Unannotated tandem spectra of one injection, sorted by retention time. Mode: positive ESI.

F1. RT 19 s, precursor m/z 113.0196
(113.019, 100)
(95.009, 68)
(84.960, 34)
(68.982, 9)
(94.939, 4)
(92.992, 2)
(95.046, 1)
(69.079, 1)

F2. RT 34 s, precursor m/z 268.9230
(268.919, 100)
(250.911, 58)
(250.964, 35)
(111.114, 18)
(251.972, 17)
(232.952, 16)
(218.989, 10)
(160.917, 7)
(214.913, 6)
(232.906, 4)
(219.136, 3)
(236.997, 3)
(111.142, 2)

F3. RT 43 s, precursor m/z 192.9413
(192.939, 100)
(174.974, 30)
(172.987, 16)
(84.960, 13)
(146.938, 11)
(175.023, 9)
(164.902, 8)
(146.978, 3)
(184.990, 2)
(176.911, 2)
(157.869, 2)
(175.049, 2)
(138.998, 1)
(57.913, 1)

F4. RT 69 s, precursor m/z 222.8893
(222.889, 100)
(164.930, 41)

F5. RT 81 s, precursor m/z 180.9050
(180.904, 100)
(83.023, 11)
(120.968, 2)
(83.045, 1)

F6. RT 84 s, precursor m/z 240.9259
(142.948, 100)
(240.927, 79)
(115.038, 5)
(124.937, 4)
(164.923, 2)
(143.006, 1)

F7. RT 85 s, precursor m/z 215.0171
(215.014, 100)
(98.917, 15)
(75.947, 9)

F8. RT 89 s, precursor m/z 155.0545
(155.055, 100)
(136.933, 25)
(136.991, 1)

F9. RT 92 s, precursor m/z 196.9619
(196.962, 100)
(98.985, 99)
(80.948, 65)
(178.911, 3)

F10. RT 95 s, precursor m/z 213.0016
(96.922, 100)
(213.004, 97)
(80.945, 40)
(207.860, 20)
(174.972, 20)
(136.932, 20)
(80.965, 6)

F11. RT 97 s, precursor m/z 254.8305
(80.947, 100)
(218.867, 48)
(196.868, 46)
(138.907, 30)
(216.871, 26)
(96.920, 25)
(157.005, 14)
(236.853, 12)
(197.171, 7)
(236.965, 5)
(96.940, 4)
(234.912, 3)
(141.957, 3)

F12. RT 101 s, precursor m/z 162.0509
(162.050, 100)
(102.091, 78)
(60.081, 69)
(103.037, 46)
(102.123, 4)

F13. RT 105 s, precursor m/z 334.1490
(217.069, 100)
(80.947, 25)
(140.067, 10)
(180.907, 10)
(240.858, 10)
(140.032, 9)
(216.872, 7)
(130.049, 5)
(298.808, 5)
(297.980, 4)
(296.810, 4)
(98.921, 4)
(218.076, 4)
(265.969, 3)

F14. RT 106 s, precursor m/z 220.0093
(220.011, 100)
(162.054, 100)

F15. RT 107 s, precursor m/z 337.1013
(185.099, 100)
(229.089, 37)
(337.103, 27)
(142.949, 20)
(60.079, 8)
(282.846, 7)
(230.099, 6)
(82.948, 5)
(82.054, 5)
(153.048, 5)
(245.077, 4)
(229.148, 4)
(125.017, 4)
(180.905, 3)

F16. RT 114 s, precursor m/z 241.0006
(142.947, 100)
(150.970, 34)
(133.005, 28)
(139.024, 24)
(140.030, 23)
(69.002, 19)
(132.962, 19)
(222.891, 15)
(195.002, 12)
(159.024, 11)
(167.020, 8)
(124.939, 7)
(157.035, 7)
(113.006, 5)

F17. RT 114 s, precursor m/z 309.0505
(173.013, 100)
(128.987, 90)
(219.019, 42)
(135.003, 33)
(100.992, 27)
(201.008, 16)
(210.989, 13)
(174.994, 10)
(145.018, 9)
(218.932, 5)
(110.977, 4)
(155.002, 3)
(142.999, 3)
(146.994, 2)

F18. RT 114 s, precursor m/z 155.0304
(128.986, 100)
(110.976, 98)
(64.997, 94)
(100.991, 62)
(55.018, 31)
(56.965, 28)
(74.002, 14)
(66.986, 13)
(86.973, 11)
(146.998, 10)
(95.009, 5)
(91.041, 4)
(63.050, 3)
(129.989, 3)

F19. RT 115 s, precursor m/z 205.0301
(85.028, 100)
(86.033, 68)
(114.998, 66)
(133.009, 52)
(87.001, 15)
(177.032, 13)
(187.016, 11)
(146.054, 10)
(169.009, 9)
(141.025, 8)
(97.003, 6)
(145.105, 6)
(73.040, 6)
(130.081, 4)

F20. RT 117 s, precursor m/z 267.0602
(267.059, 100)
(173.013, 57)
(130.980, 46)
(175.008, 33)
(164.916, 31)
(162.997, 31)
(102.996, 27)
(104.990, 21)
(135.026, 21)
(100.991, 17)
(113.018, 5)
(175.992, 5)
(131.025, 2)

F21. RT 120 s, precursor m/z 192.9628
(192.964, 100)
(135.002, 76)
(174.992, 50)
(161.002, 12)
(175.019, 7)
(80.946, 7)
(128.988, 5)
(156.978, 4)
(103.001, 3)
(133.006, 2)
(101.002, 2)
(147.023, 2)
(148.972, 1)
(160.922, 1)

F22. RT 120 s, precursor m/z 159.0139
(113.008, 100)
(136.931, 72)
(69.019, 50)
(68.983, 45)
(80.948, 33)
(98.983, 25)
(68.967, 14)
(86.095, 13)
(61.039, 12)
(122.951, 11)
(80.974, 11)
(131.115, 9)
(101.996, 6)
(140.956, 6)

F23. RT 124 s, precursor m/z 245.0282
(80.947, 100)
(136.932, 77)
(112.040, 16)
(226.960, 15)
(208.924, 15)
(226.905, 15)
(208.939, 14)
(209.017, 14)
(226.934, 13)
(183.028, 13)
(180.957, 13)
(166.978, 12)
(135.004, 9)
(167.836, 8)

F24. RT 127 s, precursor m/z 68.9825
(68.981, 100)
(69.041, 55)

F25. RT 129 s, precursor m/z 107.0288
(107.029, 100)
(88.952, 31)
(74.932, 20)
(77.017, 17)
(75.003, 13)
(88.991, 12)
(78.983, 5)
(78.995, 3)
(75.057, 2)

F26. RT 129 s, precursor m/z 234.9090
(234.910, 100)
(80.947, 37)
(216.940, 19)
(128.161, 7)
(216.130, 6)
(136.930, 5)
(202.875, 5)
(202.904, 4)
(175.090, 2)
(231.001, 1)
(216.991, 1)

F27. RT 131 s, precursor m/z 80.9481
(80.948, 100)
(60.986, 1)
(62.964, 1)

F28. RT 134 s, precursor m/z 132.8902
(101.009, 100)
(132.891, 47)
(88.969, 46)
(114.989, 36)
(100.933, 11)
(115.989, 11)
(68.984, 9)
(102.944, 8)
(86.954, 6)
(56.944, 5)
(128.990, 4)
(115.037, 1)
(88.912, 1)
(116.011, 1)

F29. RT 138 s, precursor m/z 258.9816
(154.970, 100)
(164.932, 35)
(80.945, 26)
(112.076, 22)
(126.976, 20)
(112.959, 19)
(114.026, 16)
(111.922, 14)
(222.886, 14)
(186.922, 13)
(152.989, 8)
(212.972, 6)
(240.908, 5)
(161.024, 5)

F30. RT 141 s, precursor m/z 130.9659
(84.960, 100)
(130.966, 59)
(112.957, 7)
(100.934, 4)
(74.952, 4)
(76.927, 2)
(100.009, 2)
(125.991, 2)
(113.023, 2)
(84.992, 1)
(121.948, 1)

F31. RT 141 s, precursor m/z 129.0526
(68.997, 100)
(56.963, 26)
(84.959, 14)
(85.013, 10)
(56.942, 8)
(100.954, 8)
(100.932, 5)
(129.055, 2)

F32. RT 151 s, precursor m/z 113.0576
(94.990, 100)
(76.924, 44)
(57.043, 43)
(95.006, 38)
(76.997, 36)
(90.972, 24)
(80.052, 24)
(62.982, 22)
(75.003, 15)
(58.952, 12)
(68.999, 10)
(95.044, 2)
(76.972, 2)

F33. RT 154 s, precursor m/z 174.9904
(174.991, 100)
(129.018, 35)
(147.030, 13)
(128.985, 12)
(157.013, 12)
(139.001, 7)
(84.961, 7)
(100.992, 5)
(142.920, 5)
(142.996, 5)
(156.932, 3)
(128.923, 3)
(111.043, 3)
(156.975, 3)

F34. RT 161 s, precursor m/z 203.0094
(152.983, 100)
(80.947, 38)
(124.939, 30)
(122.968, 29)
(154.965, 26)
(170.991, 23)
(138.964, 21)
(94.998, 18)
(141.032, 17)
(134.026, 17)
(76.927, 16)
(166.991, 16)
(158.958, 11)
(175.004, 11)

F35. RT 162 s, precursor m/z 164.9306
(164.931, 100)
(132.890, 43)
(132.959, 12)
(147.006, 7)
(146.958, 6)
(84.957, 5)
(128.962, 5)
(131.954, 2)
(133.002, 2)
(132.934, 1)
(121.098, 1)
(146.982, 1)
(84.979, 1)

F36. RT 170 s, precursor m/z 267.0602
(136.931, 100)
(198.931, 64)
(248.895, 56)
(176.039, 42)
(80.947, 39)
(220.884, 33)
(187.040, 32)
(122.071, 27)
(212.918, 20)
(174.874, 20)
(133.052, 19)
(146.065, 15)
(207.791, 8)
(80.965, 7)

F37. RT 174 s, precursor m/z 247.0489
(194.868, 100)
(100.989, 89)
(143.006, 73)
(132.099, 70)
(187.026, 69)
(206.029, 63)
(175.891, 45)
(98.974, 42)
(142.948, 42)
(208.984, 40)
(150.972, 38)
(129.135, 34)
(105.015, 33)
(158.947, 29)

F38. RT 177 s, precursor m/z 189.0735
(100.990, 100)
(189.077, 75)
(171.065, 60)
(84.960, 36)
(56.965, 29)
(152.980, 19)
(152.901, 18)
(156.943, 9)
(143.000, 9)
(122.971, 6)
(168.919, 4)
(138.934, 3)
(128.985, 2)
(135.146, 1)

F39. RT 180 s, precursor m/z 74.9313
(74.931, 100)
(75.043, 21)
(75.002, 21)
(74.977, 1)
(75.091, 1)

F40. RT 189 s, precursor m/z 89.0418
(59.031, 100)
(89.042, 14)
(56.989, 12)
(60.987, 8)
(57.015, 7)
(75.027, 5)
(84.959, 4)
(56.967, 4)
(56.943, 3)
(70.942, 3)
(70.977, 2)

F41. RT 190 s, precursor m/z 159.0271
(159.027, 100)
(135.943, 16)
(113.010, 8)
(130.949, 6)
(141.101, 6)
(109.028, 6)
(55.013, 4)
(130.926, 4)
(126.948, 4)
(141.019, 4)
(126.987, 4)
(94.997, 4)
(140.923, 3)
(69.020, 2)

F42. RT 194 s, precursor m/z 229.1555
(229.156, 100)
(136.933, 16)
(142.087, 11)
(57.033, 7)
(84.960, 6)
(103.075, 6)
(151.922, 5)
(118.918, 5)
(196.853, 5)
(82.980, 4)
(136.890, 4)
(210.909, 4)
(178.882, 4)
(192.954, 4)

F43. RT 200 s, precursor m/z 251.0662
(218.931, 100)
(200.925, 42)
(168.857, 36)
(214.939, 34)
(66.947, 32)
(210.020, 31)
(190.849, 27)
(152.981, 26)
(70.063, 24)
(196.853, 23)
(155.931, 23)
(232.951, 20)
(154.940, 19)
(196.873, 18)

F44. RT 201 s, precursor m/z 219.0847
(187.058, 100)
(219.082, 66)
(169.047, 58)
(200.921, 35)
(136.927, 31)
(80.950, 28)
(155.002, 26)
(201.072, 24)
(172.934, 23)
(142.061, 22)
(182.966, 18)
(170.931, 17)
(187.020, 17)
(129.021, 16)

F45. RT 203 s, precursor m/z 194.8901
(194.891, 100)
(176.970, 28)
(177.036, 18)
(130.963, 15)
(162.949, 15)
(176.950, 13)
(174.971, 11)
(136.045, 9)
(162.987, 7)
(170.794, 3)
(98.983, 3)
(117.051, 3)
(177.989, 2)
(152.900, 1)

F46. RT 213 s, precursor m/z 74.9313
(74.931, 100)
(75.045, 18)
(74.949, 16)
(75.001, 9)
(75.080, 7)
(75.109, 1)

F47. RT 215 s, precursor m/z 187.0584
(136.932, 100)
(187.062, 21)
(118.921, 16)
(138.977, 14)
(95.048, 10)
(74.930, 6)
(80.949, 6)
(168.983, 6)
(128.953, 6)
(79.053, 5)
(122.914, 5)
(125.084, 5)
(94.999, 5)
(151.019, 5)

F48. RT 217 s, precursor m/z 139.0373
(74.930, 100)
(89.019, 56)
(77.018, 42)
(106.989, 29)
(96.083, 22)
(88.951, 21)
(130.950, 21)
(75.002, 18)
(106.958, 17)
(118.923, 15)
(92.968, 14)
(106.926, 10)
(90.977, 10)
(106.970, 6)

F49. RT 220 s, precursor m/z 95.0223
(62.959, 100)
(62.981, 95)
(70.980, 89)
(75.002, 89)
(77.002, 61)
(56.964, 51)
(67.002, 49)
(76.964, 40)
(76.930, 31)
(56.999, 8)
(77.036, 8)

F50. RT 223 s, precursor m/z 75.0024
(75.003, 100)
(73.119, 4)

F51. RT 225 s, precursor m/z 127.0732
(95.004, 100)
(79.013, 81)
(62.982, 79)
(75.002, 65)
(76.994, 62)
(116.931, 57)
(127.073, 35)
(64.058, 34)
(64.996, 25)
(62.998, 14)
(63.010, 3)

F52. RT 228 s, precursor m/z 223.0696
(84.959, 100)
(172.934, 95)
(163.040, 71)
(145.025, 64)
(182.910, 60)
(164.931, 54)
(167.902, 48)
(187.090, 43)
(204.946, 39)
(136.930, 33)
(128.981, 33)
(92.900, 30)
(101.020, 29)
(94.975, 27)

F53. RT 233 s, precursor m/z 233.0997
(233.099, 100)
(136.931, 16)
(214.912, 15)
(214.868, 13)
(214.949, 7)
(155.067, 6)
(200.979, 6)
(196.864, 5)
(201.028, 4)
(171.067, 4)
(215.237, 4)
(199.974, 3)
(168.012, 3)
(200.959, 3)

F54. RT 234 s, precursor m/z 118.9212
(101.009, 100)
(118.922, 41)
(86.962, 13)
(101.059, 12)
(90.905, 11)
(84.959, 9)
(109.945, 6)
(90.986, 6)
(102.956, 4)
(88.998, 4)
(73.016, 3)
(58.067, 2)
(86.097, 2)
(86.990, 1)

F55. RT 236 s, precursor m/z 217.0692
(217.070, 100)
(199.060, 54)
(184.905, 38)
(120.976, 35)
(180.918, 24)
(58.953, 23)
(184.831, 21)
(169.104, 20)
(109.906, 20)
(180.901, 20)
(124.959, 18)
(198.933, 17)
(168.964, 16)
(110.961, 15)

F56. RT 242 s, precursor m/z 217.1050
(217.104, 100)
(199.057, 24)
(133.096, 16)
(98.049, 15)
(184.955, 14)
(84.960, 14)
(198.979, 12)
(138.931, 11)
(185.079, 11)
(180.919, 10)
(107.089, 10)
(198.930, 9)
(120.976, 9)
(189.161, 9)

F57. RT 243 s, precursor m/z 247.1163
(215.089, 100)
(211.000, 27)
(247.119, 27)
(182.869, 15)
(184.927, 13)
(118.084, 12)
(184.098, 11)
(166.971, 11)
(210.859, 10)
(196.939, 10)
(152.958, 10)
(71.049, 8)
(136.934, 8)
(159.028, 7)

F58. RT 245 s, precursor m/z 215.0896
(136.931, 100)
(215.088, 81)
(164.960, 21)
(140.917, 20)
(118.920, 18)
(84.959, 17)
(88.953, 15)
(182.936, 13)
(196.895, 12)
(178.950, 11)
(155.143, 10)
(152.926, 10)
(154.942, 9)
(80.948, 9)

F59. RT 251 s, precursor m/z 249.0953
(83.010, 100)
(53.001, 91)
(166.085, 91)
(112.051, 85)
(231.082, 74)
(230.944, 63)
(98.975, 52)
(198.931, 41)
(93.014, 38)
(194.875, 38)
(163.870, 37)
(143.003, 31)
(90.978, 30)
(84.956, 30)

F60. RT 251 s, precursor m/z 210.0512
(210.051, 100)
(192.104, 33)
(108.995, 25)
(164.106, 22)
(177.963, 17)
(166.013, 17)
(174.876, 14)
(191.968, 12)
(198.905, 9)
(173.906, 5)
(109.020, 1)
(178.012, 1)
(192.155, 1)

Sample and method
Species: Mus musculus
MS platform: 6545 Q-TOF LC/MS
Study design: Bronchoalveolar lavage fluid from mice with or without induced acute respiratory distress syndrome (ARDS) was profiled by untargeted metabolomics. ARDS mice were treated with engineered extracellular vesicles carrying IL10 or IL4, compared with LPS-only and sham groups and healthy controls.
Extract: chloroform-methanol-water (1:3:1)
Health: ARDS model
Treatment: LPS ARDS plus IL10 engineered EVs
Material: bronchoalveolar lavage fluid
Latitude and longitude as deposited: 40.00 N, 83.02 W
Project: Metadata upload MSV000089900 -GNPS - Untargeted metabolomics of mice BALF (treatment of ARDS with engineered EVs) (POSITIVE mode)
